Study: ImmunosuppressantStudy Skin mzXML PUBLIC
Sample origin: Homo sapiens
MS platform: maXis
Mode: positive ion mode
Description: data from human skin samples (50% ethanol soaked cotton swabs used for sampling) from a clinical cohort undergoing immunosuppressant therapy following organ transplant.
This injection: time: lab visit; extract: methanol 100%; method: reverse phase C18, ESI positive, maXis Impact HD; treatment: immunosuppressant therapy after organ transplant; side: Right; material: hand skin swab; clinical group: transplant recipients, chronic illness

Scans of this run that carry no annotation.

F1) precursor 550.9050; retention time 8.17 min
strong (>30%): 173.155 549.376
medium (5-30%): 117.092 133.085 211.092 212.102 221.226 231.195 298.342 311.216 333.190 369.259 533.378 543.385 548.612

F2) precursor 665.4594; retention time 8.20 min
strong (>30%): 665.458
medium (5-30%): 184.073 211.094 283.265 409.219 455.376 477.355 495.264 505.351 551.328 607.386 663.475
weak (<5%): 125.096 183.099 189.114 227.128 383.140 410.220 439.202 456.376 496.271 506.350

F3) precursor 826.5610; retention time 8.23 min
strong (>30%): 283.263 284.267
medium (5-30%): 133.087 139.115 157.087 255.232 293.210 311.297 313.279 331.170 333.185 380.228 413.248 419.215 437.332 447.299 455.307 549.361 823.491 823.614 824.488 824.608

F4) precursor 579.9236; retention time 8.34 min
strong (>30%): 115.111 173.152 371.236 577.406 578.407
medium (5-30%): 117.090 127.091 149.099 165.085 192.111 199.167 231.196 255.155 255.235 291.163 321.167 383.356 387.267 389.251 429.281 485.342 487.321

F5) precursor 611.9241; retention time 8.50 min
strong (>30%): 611.924
medium (5-30%): 115.113 333.164 427.358 610.391
weak (<5%): 109.100 153.093 159.120 173.154 184.108 283.261 329.133 357.173 369.257 371.246 387.278 411.360 445.306 485.352 487.323 604.369 609.500

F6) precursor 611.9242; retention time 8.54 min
strong (>30%): 611.925
medium (5-30%): 145.102 149.097 173.132 173.153
weak (<5%): 149.135 153.093 163.117 165.066 183.104 184.109 231.197 243.206 247.129 255.235 329.138 371.245 411.362 437.356 563.395 609.447 609.496

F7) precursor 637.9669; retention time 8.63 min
strong (>30%): 117.089 173.152 225.077 231.196 283.260 429.280 635.453
medium (5-30%): 87.043 115.114 161.131 175.134 197.079 211.092 255.162 255.230 289.235 312.226 369.262 411.361 427.303 445.312 561.399

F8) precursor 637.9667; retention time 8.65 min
strong (>30%): 115.112 117.091 173.155 231.197 635.455
medium (5-30%): 115.078 175.134 197.118 211.096 225.074 233.174 311.221 369.261 371.240 427.302 429.285 445.311 485.352 487.325 601.428 634.444 636.464

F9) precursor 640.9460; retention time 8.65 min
strong (>30%): 640.946
weak (<5%): 109.100 115.112 117.091 173.152 231.194 283.265 311.293 317.168 331.197 371.243 387.267 411.361 423.369 429.290 487.320 563.377 601.425 638.438 639.302

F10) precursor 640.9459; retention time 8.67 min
strong (>30%): 640.946
medium (5-30%): 173.154
weak (<5%): 125.096 159.116 174.159 231.195 255.233 301.180 313.198 369.264 371.239 387.221 387.265 411.360 429.284 431.295 445.268 445.312 447.291 619.431 621.411

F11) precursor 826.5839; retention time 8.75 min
strong (>30%): 227.200 228.204
medium (5-30%): 131.068 157.100 181.086 183.103 187.167 281.213 283.267 293.216 309.211 309.281 323.215 353.200 519.330 545.320 785.551 823.536 823.602 824.015 826.576 826.595

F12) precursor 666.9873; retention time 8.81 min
strong (>30%): 115.111 117.092 173.154 174.158 231.196
medium (5-30%): 175.133 233.176 311.219 313.196 343.225 369.260 371.238 387.273 427.304 429.279 445.312 503.363 543.382 563.384 621.417 659.460 664.530

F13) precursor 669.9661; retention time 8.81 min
strong (>30%): 669.966
medium (5-30%): 173.154
weak (<5%): 115.112 117.091 167.106 174.156 231.196 255.159 289.237 311.221 313.198 317.171 361.238 369.263 371.244 385.198 387.269 417.223 427.301 429.279 601.423 621.415

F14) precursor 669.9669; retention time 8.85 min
strong (>30%): 669.967
medium (5-30%): 173.153 417.225
weak (<5%): 115.113 171.136 172.140 199.144 231.195 265.160 311.219 359.219 361.235 369.260 371.240 385.195 387.247 389.254 427.295 429.283 503.357 543.383 621.411

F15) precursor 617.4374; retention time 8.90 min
strong (>30%): 617.438
medium (5-30%): 193.126 223.092 255.231 305.170 307.190 317.172 319.190 321.176 331.219 332.235 333.165 333.200 335.184 345.206 361.232 411.361 499.375 558.017 615.420 615.496 615.581

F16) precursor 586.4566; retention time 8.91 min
strong (>30%): 411.363 412.365
medium (5-30%): 107.085 109.102 199.149 303.157 319.189 329.211 333.203 411.463 413.370
weak (<5%): 83.046 137.140 141.096 153.091 155.092 299.165 301.145 313.204 327.195

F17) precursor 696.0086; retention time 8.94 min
strong (>30%): 115.113 117.091 173.154 231.194 309.279 429.283
medium (5-30%): 151.112 174.159 209.119 255.157 311.220 311.293 369.263 371.244 387.265 427.307 487.325 543.386 679.457 692.510 693.442 693.513

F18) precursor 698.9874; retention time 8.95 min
strong (>30%): 698.988
medium (5-30%): 173.154
weak (<5%): 115.112 117.093 231.195 233.158 255.152 256.233 261.144 309.280 311.293 369.262 371.241 387.262 413.198 417.225 429.279 487.322 659.468 679.465 696.109 697.472

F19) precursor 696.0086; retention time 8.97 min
strong (>30%): 115.112 173.155 231.196 309.278 429.281
medium (5-30%): 115.074 117.091 174.155 214.156 232.199 233.177 255.155 311.220 369.260 371.239 377.232 387.263 413.253 415.209 503.355 659.476 693.511

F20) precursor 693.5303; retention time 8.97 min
strong (>30%): 115.112 117.091 173.155 231.196
medium (5-30%): 175.134 233.175 289.237 309.280 311.222 349.260 369.261 371.240 377.228 379.247 387.272 429.283 485.345 487.324 561.398 601.428 690.501 691.505

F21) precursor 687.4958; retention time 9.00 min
strong (>30%): 173.154 361.232 401.230 429.262 685.500 687.486 687.504
medium (5-30%): 109.103 115.111 117.091 227.202 255.233 283.266 311.220 371.243 402.234 403.241 405.228 431.274 487.323 543.385 684.486

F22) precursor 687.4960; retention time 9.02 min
strong (>30%): 401.232 685.504
medium (5-30%): 95.051 115.111 117.092 173.156 227.126 227.201 317.166 333.199 361.235 362.239 402.233 403.205 403.246 404.247 405.226 405.260 429.264 430.264 431.267 602.419

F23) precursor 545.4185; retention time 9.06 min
strong (>30%): 233.115 261.147 263.163 291.194 545.415
medium (5-30%): 133.104 147.120 157.160 199.173 211.138 234.118 235.127 251.131 259.130 262.116 262.153 264.132 289.177 292.188 443.350 447.340 543.401

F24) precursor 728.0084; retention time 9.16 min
strong (>30%): 728.008
medium (5-30%): 173.154 725.587
weak (<5%): 115.112 117.091 174.157 231.196 233.176 262.252 283.263 289.239 309.279 311.218 371.239 417.225 419.239 429.282 473.286 485.348 724.832 725.173 725.518

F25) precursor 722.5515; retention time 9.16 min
strong (>30%): 283.263
medium (5-30%): 115.112 117.090 173.154 175.134 231.196 233.175 284.266 285.272 311.216 429.285 445.313 487.322 719.511
weak (<5%): 311.300 369.260 371.240 387.269 720.571

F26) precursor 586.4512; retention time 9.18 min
strong (>30%): 301.176 305.173
medium (5-30%): 129.052 153.129 167.107 209.119 255.224 277.135 282.259 302.181 306.177 311.294 329.204 333.206 334.217 383.345 583.427 586.443
weak (<5%): 48.965 148.122 275.130 313.267

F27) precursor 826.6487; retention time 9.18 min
strong (>30%): 227.201 255.232
medium (5-30%): 199.169 228.204 256.236 283.264 824.642

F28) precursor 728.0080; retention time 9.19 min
strong (>30%): 725.588 728.008
medium (5-30%): 115.110 173.153 262.251 417.219 419.241 725.176
weak (<5%): 174.159 283.260 309.279 387.273 404.240 415.207 418.227 445.250 469.291 473.282 487.306 724.835 725.839 726.174

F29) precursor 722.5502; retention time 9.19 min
strong (>30%): 283.264
medium (5-30%): 115.111 117.089 173.154 175.135 185.134 231.197 233.177 284.266 347.284 429.281 719.516 719.542 720.511 720.628
weak (<5%): 101.070 149.132 289.239 377.228 399.272 430.280 445.317

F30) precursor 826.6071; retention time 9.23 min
strong (>30%): 171.139 311.294 312.298
medium (5-30%): 172.143 227.200 235.127 283.262 309.279 313.301 544.359 567.308 650.576 824.624 826.617
weak (<5%): 95.085 137.096 163.153 384.254 757.565 823.568 824.555

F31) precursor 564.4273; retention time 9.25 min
strong (>30%): 564.428
medium (5-30%): 81.070 83.051 113.095 157.102 223.108 253.290 282.278 301.213 309.343 532.323 561.314 561.436 562.404
weak (<5%): 151.114 163.092 198.081 221.155 239.158 310.313 311.311 545.341

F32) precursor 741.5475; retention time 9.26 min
strong (>30%): 741.548
medium (5-30%): 401.230
weak (<5%): 117.091 227.201 228.204 229.207 255.232 256.235 257.241 309.281 311.296 402.231 459.232 485.286 486.293 739.525

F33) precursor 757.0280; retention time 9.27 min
strong (>30%): 757.029
medium (5-30%): 115.112 173.154
weak (<5%): 109.100 117.093 233.173 283.265 284.269 289.239 311.292 369.263 371.242 389.248 429.277 471.304 487.324 501.282 503.357 753.614 754.514 754.571 754.623

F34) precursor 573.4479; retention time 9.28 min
strong (>30%): 261.146 275.161 573.445
medium (5-30%): 123.041 133.086 179.070 235.139 259.131 260.137 262.149 263.160 263.226 275.103 276.164 283.256 289.177 291.190 325.284 357.053 412.368 515.490 571.434

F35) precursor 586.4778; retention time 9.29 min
strong (>30%): 149.095 163.115 167.108 179.110 183.103 209.118 265.253 277.137 303.194 331.226 549.452
medium (5-30%): 111.115 135.123 139.076 182.129 191.106 275.126 300.165 303.162 333.208 549.399 584.390

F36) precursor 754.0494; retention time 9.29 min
strong (>30%): 173.154 231.196 751.604
medium (5-30%): 115.112 117.091 175.134 185.135 214.155 227.200 233.173 255.157 283.262 289.237 309.277 311.217 347.276 369.260 371.240 427.305 429.278 485.345 543.393

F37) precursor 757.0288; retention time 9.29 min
strong (>30%): 757.029
medium (5-30%): 173.154
weak (<5%): 115.112 117.090 174.156 214.157 231.195 233.177 243.179 272.191 289.239 311.222 313.199 371.242 387.270 429.283 445.319 447.297 473.284 499.339 503.349 753.611

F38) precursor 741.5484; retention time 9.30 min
strong (>30%): 741.547
medium (5-30%): 117.090 173.154 309.279 311.294 401.228 402.235 459.273 485.288 486.289 487.295 739.547
weak (<5%): 115.109 119.088 163.109 175.142 247.124 312.296 387.282 399.217 485.352 738.589

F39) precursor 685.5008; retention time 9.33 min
strong (>30%): 401.229 682.565 685.500
medium (5-30%): 317.174 373.200 375.248 399.217 402.233 403.238 681.562 683.486 683.569
weak (<5%): 109.074 249.118 311.293 343.182 375.217

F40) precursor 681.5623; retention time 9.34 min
strong (>30%): 681.562
medium (5-30%): 361.235 401.231
weak (<5%): 141.092 151.113 153.097 183.105 209.119 219.179 223.137 279.159 283.266 284.267 343.227 362.246 385.228 399.213 402.232 678.537 679.470 679.500 679.548

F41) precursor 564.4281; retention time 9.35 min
strong (>30%): 223.131 564.427
medium (5-30%): 85.100 104.005 111.124 141.117 171.144 175.082 177.088 192.073 209.080 224.130 253.306 282.280 310.311 454.331 499.375 519.919 543.402 560.452 562.316 562.457

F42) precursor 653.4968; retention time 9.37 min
strong (>30%): 653.497
weak (<5%): 95.057 151.112 181.123 227.202 255.230 256.233 283.263 309.279 345.203 369.197 369.244 371.211 425.285 613.414 650.531 651.459 651.507 651.690

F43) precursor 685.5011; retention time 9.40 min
strong (>30%): 401.230 685.502
medium (5-30%): 109.103 177.130 249.110 317.176 361.237 375.247 377.230 399.215 402.233 403.240 411.359 429.261 681.563 682.567 683.485 683.567
weak (<5%): 249.146 345.202 682.266

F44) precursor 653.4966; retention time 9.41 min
strong (>30%): 653.492
medium (5-30%): 147.120 151.112 159.121 167.107 173.104 187.148 257.113 293.179 309.261 317.173 345.208 369.216 385.241 614.102 628.093 650.471 650.536 651.459 651.504 651.758 651.937

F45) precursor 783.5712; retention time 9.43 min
strong (>30%): 115.112 173.154 231.196 233.175 283.264 429.285 781.586
medium (5-30%): 117.093 175.132 289.239 306.151 309.279 311.291 369.263 371.239 387.268 427.300 469.287 499.280 499.346 501.286 543.392

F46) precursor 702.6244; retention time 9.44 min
strong (>30%): 309.279
medium (5-30%): 283.263 310.283 361.234 700.525
weak (<5%): 401.235 699.480 699.508

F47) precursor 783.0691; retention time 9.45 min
strong (>30%): 115.112 173.154 231.194 311.223 501.283
medium (5-30%): 117.091 165.093 191.166 233.174 249.201 283.264 289.242 309.280 369.260 371.240 427.301 429.283 445.313 469.295 493.353 779.572 780.579

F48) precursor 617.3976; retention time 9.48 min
strong (>30%): 227.199 549.409 550.413
medium (5-30%): 127.113 135.121 155.143 156.147 173.179 189.158 305.181 345.242 347.215 355.286 356.285 377.266 378.271 383.315 395.367 405.302 406.301 551.417 615.462

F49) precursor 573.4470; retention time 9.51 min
strong (>30%): 233.115 573.448
medium (5-30%): 227.199 234.119 235.126 251.126 261.145 262.152 263.162 283.263 291.192
weak (<5%): 181.082 252.128

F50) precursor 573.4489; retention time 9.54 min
strong (>30%): 233.115 263.160 291.196 573.448
medium (5-30%): 117.071 164.062 177.085 191.037 205.084 207.105 220.090 227.201 228.208 234.113 235.125 255.235 261.146 283.263 284.268 527.354 571.433 571.500

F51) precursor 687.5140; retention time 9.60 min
strong (>30%): 401.230 403.245 685.504 685.556 687.514
medium (5-30%): 199.094 251.128 284.264 309.287 345.203 361.233 373.205 375.248 377.230 378.237 385.250 389.232 402.233 404.249 571.431 684.496 684.553

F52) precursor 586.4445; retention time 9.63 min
strong (>30%): 283.263 583.489 584.492
medium (5-30%): 90.976 121.097 189.139 190.028 203.140 205.112 221.119 227.200 237.135 245.116 251.196 261.142 275.162 276.173 284.264 291.195 299.108 301.186 303.191

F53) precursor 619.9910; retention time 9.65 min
strong (>30%): 305.174 617.476 618.475
medium (5-30%): 93.071 111.079 117.092 183.065 183.103 195.107 209.113 277.139 283.260 305.137 306.174 323.222 333.202 393.972 427.993 457.981 476.000 477.998 540.009

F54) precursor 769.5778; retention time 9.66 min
strong (>30%): 769.578
medium (5-30%): 283.262 485.290
weak (<5%): 171.139 171.158 227.201 228.204 255.232 256.235 257.241 284.267 285.271 311.298 327.294 429.257 457.292 458.297 473.286 486.295 487.301 513.324 767.543

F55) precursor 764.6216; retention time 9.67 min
strong (>30%): 227.201 255.232 283.263
medium (5-30%): 199.170 228.204 256.234 284.267 311.294 764.616

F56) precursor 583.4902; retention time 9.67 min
strong (>30%): 583.490
weak (<5%): 121.104 133.096 151.024 153.121 167.088 175.139 177.161 185.140 211.145 255.231 259.133 261.150 271.054 283.265 328.197 331.224 391.222 426.245 513.002 581.285 581.477

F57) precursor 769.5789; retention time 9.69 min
strong (>30%): 769.578
medium (5-30%): 283.264 284.266 485.289 486.292
weak (<5%): 125.094 171.143 200.169 227.201 228.210 255.232 256.235 309.278 311.295 312.299 459.273 484.276 517.346 631.473 766.619 767.574 767.606

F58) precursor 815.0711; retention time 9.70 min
strong (>30%): 815.070
medium (5-30%): 115.112 173.154 231.195 283.264 309.274 501.284 502.294 811.624 812.607 813.511
weak (<5%): 214.155 265.143 301.163 337.199 348.287 387.270 429.276 471.302 503.296 529.317 531.366

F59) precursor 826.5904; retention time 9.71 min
strong (>30%): 255.235 256.239 283.264 284.267 311.298 485.293 824.580 824.638
medium (5-30%): 119.055 247.207 249.149 269.246 345.210 505.347 511.426 515.320 543.374 631.477 823.550 823.614 824.599 824.621

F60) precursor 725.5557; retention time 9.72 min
strong (>30%): 725.554
weak (<5%): 117.090 171.137 223.135 227.203 228.204 233.115 255.229 256.237 258.245 283.267 284.268 361.234 377.234 385.236 387.309 411.257 417.226 429.259 443.277 722.597 723.548

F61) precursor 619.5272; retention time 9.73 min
strong (>30%): 619.528
medium (5-30%): 209.079 305.175 311.283 333.207 477.986 540.008 573.363 617.474
weak (<5%): 99.025 127.076 167.060 188.131 259.233 277.141 279.157 393.973 475.380 475.995 558.012 594.415 616.425

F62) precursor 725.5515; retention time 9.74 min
strong (>30%): 725.552
weak (<5%): 121.099 171.139 205.125 249.117 283.264 284.262 309.279 311.293 312.299 385.233 401.232 411.356 413.263 417.224 429.255 441.268 443.279 471.300 685.427 722.593 723.575

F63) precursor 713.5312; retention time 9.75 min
strong (>30%): 401.228 713.531
medium (5-30%): 151.112 225.148 283.263 307.186 309.277 311.294 373.199 399.209 400.215 402.233 403.238 404.230 428.285 429.265 431.278 667.777 710.558 711.427 711.519
weak (<5%): 385.182
